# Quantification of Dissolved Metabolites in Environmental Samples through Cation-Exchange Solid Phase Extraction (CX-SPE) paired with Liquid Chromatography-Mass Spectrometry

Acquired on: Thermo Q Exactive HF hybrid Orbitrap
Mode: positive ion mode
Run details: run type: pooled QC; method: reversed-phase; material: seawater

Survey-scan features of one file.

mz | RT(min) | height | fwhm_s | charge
344.228 | 2.11 | 3.2e6 | 4 | 1
136.062 | 2.12 | 1.1e6 | 4 | -
298.097 | 2.13 | 1.2e7 | 3 | 1
349.184 | 2.13 | 1.2e6 | 5 | 1
227.175 | 2.22 | 7.9e6 | 5 | 1
137.164 | 2.23 | 1.1e6 | 4 | 1
259.148 | 2.26 | 1.3e6 | 111 | 1
98.513 | 2.29 | 1.6e6 | 234 | -
116.107 | 2.36 | 1.0e6 | 4 | 1
184.133 | 2.49 | 2.6e6 | 4 | 1
125.060 | 2.55 | 9.1e5 | 5 | 1
174.113 | 2.62 | 7.4e5 | 4 | 1
145.035 | 2.62 | 1.0e6 | 19 | -
388.254 | 2.80 | 1.8e6 | 5 | 1
393.210 | 2.80 | 6.8e5 | 6 | 1
145.035 | 2.86 | 1.0e6 | 16 | -
184.133 | 2.86 | 1.9e6 | 4 | 1
247.085 | 2.95 | 9.9e5 | 4 | 1
185.115 | 2.96 | 1.6e7 | 4 | 1
208.191 | 2.96 | 1.1e7 | 6 | 1
180.159 | 2.96 | 7.6e6 | 4 | 1
130.562 | 2.96 | 8.8e5 | 4 | -
163.133 | 2.96 | 5.6e7 | 5 | 1
107.071 | 2.96 | 6.4e6 | 4 | 1
142.070 | 2.96 | 7.4e5 | 4 | -
151.092 | 3.04 | 6.9e5 | 4 | 1
196.091 | 3.04 | 8.7e5 | 4 | -
197.097 | 3.04 | 8.7e5 | 4 | 1
150.085 | 3.06 | 7.5e5 | 4 | -
145.035 | 3.11 | 9.1e5 | 5 | -
259.148 | 3.14 | 1.1e6 | 52 | 1
145.035 | 3.21 | 8.9e5 | 5 | -
123.044 | 3.24 | 9.4e5 | 6 | -
145.035 | 3.30 | 8.7e5 | 5 | -
135.097 | 3.35 | 3.6e6 | 4 | 1
138.091 | 3.36 | 8.1e5 | 10 | 1
300.069 | 3.42 | 2.1e6 | 4 | 1
142.123 | 3.43 | 6.6e5 | 6 | 1
145.076 | 3.56 | 1.4e6 | 360 | -
251.186 | 3.56 | 7.4e5 | 8 | 1
273.167 | 3.56 | 6.8e5 | 8 | 1
300.069 | 3.57 | 3.8e7 | 3 | 1
322.051 | 3.57 | 1.5e6 | 3 | 1
417.550 | 3.59 | 1.1e6 | 11 | 2
179.064 | 3.62 | 8.2e5 | 5 | 1
432.281 | 3.65 | 1.6e6 | 4 | 1
262.165 | 3.72 | 1.1e6 | 4 | 1
239.089 | 3.72 | 7.1e5 | 3 | 1
217.107 | 3.73 | 3.0e6 | 4 | 1
234.134 | 3.74 | 7.9e5 | 4 | 1
168.138 | 3.80 | 6.5e5 | 9 | -
139.075 | 3.80 | 3.7e6 | 5 | 1
121.065 | 3.81 | 9.9e5 | 5 | 1
300.069 | 3.87 | 4.2e6 | 3 | 1
98.985 | 3.88 | 2.8e6 | 4 | -
155.047 | 3.88 | 1.1e6 | 4 | 1
183.078 | 3.89 | 8.4e6 | 4 | 1
146.060 | 3.92 | 1.3e6 | 4 | 1
207.159 | 3.99 | 7.6e5 | 4 | 1
137.060 | 4.02 | 6.8e5 | 4 | 1
144.138 | 4.10 | 2.0e6 | 5 | 1
476.307 | 4.16 | 1.7e6 | 3 | 1
383.153 | 4.24 | 2.6e6 | 3 | 1
182.154 | 4.32 | 8.8e5 | 8 | 1
144.982 | 4.33 | 6.4e6 | 4 | 1
148.076 | 4.35 | 1.2e6 | 4 | 1
177.127 | 4.47 | 7.6e5 | 4 | 1
172.076 | 4.47 | 5.8e6 | 4 | 1
520.333 | 4.51 | 1.5e6 | 3 | 1
152.107 | 4.57 | 1.1e6 | 7 | 1
230.085 | 4.61 | 7.7e5 | 3 | 1
328.100 | 4.73 | 1.1e6 | 3 | 1
166.086 | 4.74 | 5.3e6 | 3 | 1
166.080 | 4.78 | 1.8e6 | 3 | 1
564.360 | 4.79 | 6.8e5 | 3 | 1
160.076 | 4.81 | 2.5e6 | 4 | 1
198.128 | 4.82 | 4.5e6 | 3 | 1
328.100 | 4.83 | 1.8e6 | 3 | 1
181.102 | 4.91 | 1.2e7 | 4 | 1
151.055 | 4.91 | 2.2e6 | 4 | 2
135.097 | 4.91 | 1.7e6 | 4 | 1
182.106 | 4.91 | 1.2e6 | 4 | 1
182.154 | 4.91 | 4.6e6 | 6 | 1
134.090 | 4.91 | 2.8e6 | 4 | 1
171.568 | 4.91 | 1.4e6 | 4 | 2
133.084 | 4.91 | 1.4e6 | 3 | 1
180.096 | 4.91 | 1.1e6 | 4 | -
171.149 | 4.93 | 4.9e7 | 5 | 1
228.069 | 4.95 | 1.4e6 | 5 | 1
273.127 | 4.95 | 7.0e5 | 4 | 1
160.076 | 5.04 | 1.6e6 | 5 | 1
135.081 | 5.07 | 1.7e6 | 5 | 1
158.003 | 5.11 | 1.8e6 | 158 | -
144.138 | 5.15 | 7.0e5 | 5 | 1
213.160 | 5.15 | 6.6e5 | 4 | 1
209.201 | 5.17 | 1.4e6 | 21 | -
161.096 | 5.23 | 6.7e5 | 3 | 1
328.100 | 5.27 | 3.7e6 | 3 | 1
150.085 | 5.32 | 2.5e6 | 3 | 1
149.060 | 5.33 | 2.4e6 | 3 | 1
233.079 | 5.33 | 1.7e6 | 3 | 1
211.097 | 5.33 | 9.0e5 | 3 | 1
328.100 | 5.34 | 3.8e6 | 3 | 1
151.091 | 5.39 | 1.8e6 | 3 | 1
280.133 | 5.40 | 4.1e6 | 3 | 1
146.060 | 5.44 | 1.5e6 | 3 | 1
191.107 | 5.60 | 9.8e5 | 3 | 1
161.060 | 5.87 | 1.5e6 | 3 | 1
196.170 | 5.89 | 8.6e5 | 10 | -
498.402 | 6.00 | 9.8e5 | 3 | 1
453.344 | 6.01 | 8.8e6 | 3 | 1
475.326 | 6.01 | 1.1e6 | 3 | 1
227.175 | 6.01 | 8.5e5 | 3 | 2
470.370 | 6.01 | 7.3e5 | 3 | 1
149.096 | 6.08 | 9.7e5 | 4 | 1
167.070 | 6.13 | 6.7e5 | 3 | 1
173.060 | 6.37 | 8.4e6 | 3 | 1
110.020 | 6.42 | 5.6e6 | 231 | -
151.035 | 6.43 | 6.8e5 | 335 | -
171.035 | 6.43 | 6.6e5 | 222 | -
173.102 | 6.44 | 8.5e5 | 3 | 2
184.169 | 6.45 | 3.1e8 | 4 | 1
367.332 | 6.45 | 1.2e7 | 3 | 1
229.227 | 6.45 | 2.3e6 | 4 | 1
185.167 | 6.45 | 1.1e6 | 3 | 1
206.151 | 6.45 | 9.1e5 | 3 | 1
225.196 | 6.45 | 7.6e5 | 3 | 1
97.992 | 6.47 | 5.4e6 | 263 | -
154.990 | 6.47 | 4.1e6 | 253 | -
95.050 | 6.59 | 7.6e5 | 57 | -
229.032 | 6.72 | 8.8e5 | 3 | 1
209.201 | 6.77 | 6.7e5 | 69 | -
298.157 | 6.90 | 7.4e5 | 3 | 1
163.075 | 6.94 | 8.5e5 | 3 | 1
261.110 | 6.94 | 7.3e5 | 3 | 1
199.180 | 6.95 | 2.3e7 | 4 | 1
194.154 | 6.95 | 2.6e6 | 5 | 1
244.191 | 6.96 | 6.6e5 | 3 | 1
192.138 | 7.02 | 8.1e5 | 3 | 1
145.035 | 7.04 | 1.3e6 | 261 | -
261.110 | 7.05 | 1.1e6 | 3 | 1
163.075 | 7.05 | 8.8e5 | 3 | 1
239.128 | 7.06 | 9.9e5 | 3 | 1
197.100 | 7.11 | 6.6e5 | 3 | 1
167.013 | 7.18 | 1.1e7 | 235 | -
196.170 | 7.20 | 1.8e7 | 4 | 1
215.053 | 7.21 | 1.6e6 | 3 | 1
158.154 | 7.23 | 1.7e6 | 4 | 1
187.075 | 7.30 | 1.2e6 | 3 | 1
104.031 | 7.31 | 6.6e5 | 165 | -
199.029 | 7.34 | 8.6e5 | 205 | -
194.154 | 7.43 | 1.1e6 | 3 | 1
123.041 | 7.48 | 1.0e6 | 245 | -
123.049 | 7.50 | 1.1e6 | 81 | -
111.039 | 7.51 | 3.3e6 | 145 | -
196.169 | 7.51 | 1.0e8 | 3 | 1
102.034 | 7.51 | 2.4e7 | 180 | -
208.039 | 7.51 | 2.6e6 | 119 | -
391.332 | 7.51 | 1.8e6 | 3 | 1
218.152 | 7.51 | 8.2e5 | 3 | 1
173.030 | 7.51 | 8.0e5 | 228 | -
241.227 | 7.52 | 1.4e6 | 3 | 1
102.536 | 7.53 | 2.2e6 | 179 | -
336.196 | 7.55 | 9.5e5 | 3 | 1
122.547 | 7.58 | 1.0e7 | 109 | -
139.018 | 7.65 | 9.0e6 | 163 | -
180.044 | 7.65 | 1.3e6 | 79 | -
164.067 | 7.65 | 6.8e5 | 139 | -
198.185 | 7.65 | 1.7e7 | 3 | 1
94.046 | 7.65 | 7.5e5 | 140 | -
319.054 | 7.69 | 2.8e6 | 7 | 1
209.077 | 7.69 | 1.1e6 | 2 | -
196.550 | 7.69 | 7.7e5 | 6 | -
274.591 | 7.70 | 6.9e6 | 5 | 1
197.067 | 7.70 | 8.7e5 | 5 | 2
391.284 | 7.71 | 1.7e6 | 1 | -
294.603 | 7.71 | 1.3e6 | 5 | -
447.347 | 7.71 | 8.3e5 | 1 | -
454.132 | 7.71 | 2.2e6 | 3 | 1
236.072 | 7.71 | 1.3e6 | 5 | -
361.121 | 7.71 | 1.2e6 | 4 | -
542.122 | 7.71 | 1.0e6 | 5 | 1
439.656 | 7.71 | 7.2e5 | 3 | -
339.604 | 7.72 | 1.1e7 | 4 | 2
282.076 | 7.72 | 5.7e6 | 4 | 2
659.228 | 7.72 | 4.4e6 | 3 | 2
215.090 | 7.72 | 3.9e6 | 4 | -
511.125 | 7.72 | 2.9e6 | 4 | 1
544.698 | 7.72 | 1.3e6 | 3 | 2
439.154 | 7.72 | 7.9e5 | 2 | -
214.089 | 7.72 | 5.4e8 | 4 | 1
118.065 | 7.72 | 1.0e8 | 4 | 1
446.146 | 7.72 | 4.0e7 | 3 | 2
158.027 | 7.72 | 2.8e7 | 4 | 1
552.687 | 7.72 | 2.5e7 | 3 | 2
360.117 | 7.72 | 2.0e7 | 4 | 2
141.000 | 7.72 | 1.7e7 | 4 | 1
95.050 | 7.72 | 1.2e7 | 4 | 1
438.157 | 7.72 | 4.0e6 | 3 | 2
368.104 | 7.72 | 3.7e6 | 3 | 2
